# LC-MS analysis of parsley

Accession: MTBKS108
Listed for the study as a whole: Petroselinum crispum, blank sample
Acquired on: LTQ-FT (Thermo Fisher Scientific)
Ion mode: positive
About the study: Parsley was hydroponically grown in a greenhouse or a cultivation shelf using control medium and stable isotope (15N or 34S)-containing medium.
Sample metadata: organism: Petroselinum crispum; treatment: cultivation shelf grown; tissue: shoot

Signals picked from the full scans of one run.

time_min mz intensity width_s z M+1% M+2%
9.34 265.0154 7.1e4 7 - - -
9.38 280.9929 3.6e4 9 - - -
9.49 241.9996 1.1e5 13 - - -
9.59 280.9931 9.9e4 15 - - -
9.59 218.9837 2.6e4 17 - - -
9.59 239.9666 1.7e4 13 - - -
9.59 552.4803 1.6e4 43 - - -
9.63 151.0351 2.7e4 37 - - -
9.66 267.0132 7.5e4 21 - - -
9.66 265.0139 3.4e4 31 - - -
9.66 690.6201 1.9e4 26 - - -
9.69 537.9350 4.6e4 35 1 56 60
9.69 552.5007 2.1e4 18 - - -
9.69 582.8939 1.9e4 35 - - -
9.69 402.9364 1.8e4 37 1 43 -
9.69 540.9336 1.6e4 26 - - -
9.73 257.9772 7.1e4 20 - - -
9.73 613.8865 2.3e4 16 - - -
9.73 197.0408 1.8e4 33 - - -
9.76 423.9548 1.2e5 37 1 38 47
9.76 309.9745 2.9e4 39 - - -
9.76 649.9819 2.0e4 30 - - -
9.76 480.4290 1.9e4 28 - - -
9.79 218.9838 3.7e4 24 1 26 26
9.79 400.9388 3.2e4 37 - - -
9.79 496.9086 1.9e4 37 - - -
9.79 552.4919 1.8e4 20 - - -
9.79 497.9094 1.6e4 26 - - -
9.79 555.9101 1.6e4 37 - - -
9.79 440.9330 1.5e4 29 2 28 -
9.82 266.0165 7.6e4 37 1 13 13
9.82 243.0005 4.1e4 37 - - -
9.82 394.9736 3.1e4 39 1 20 -
9.82 581.5725 2.7e4 22 - - -
9.82 553.9128 2.5e4 37 - - -
9.82 353.9469 2.5e4 43 1 33 37
9.82 467.9275 2.4e4 39 1 42 -
9.82 649.9910 2.4e4 28 - - -
9.82 526.1864 2.2e4 26 - - -
9.86 512.8862 3.0e4 39 1 48 47
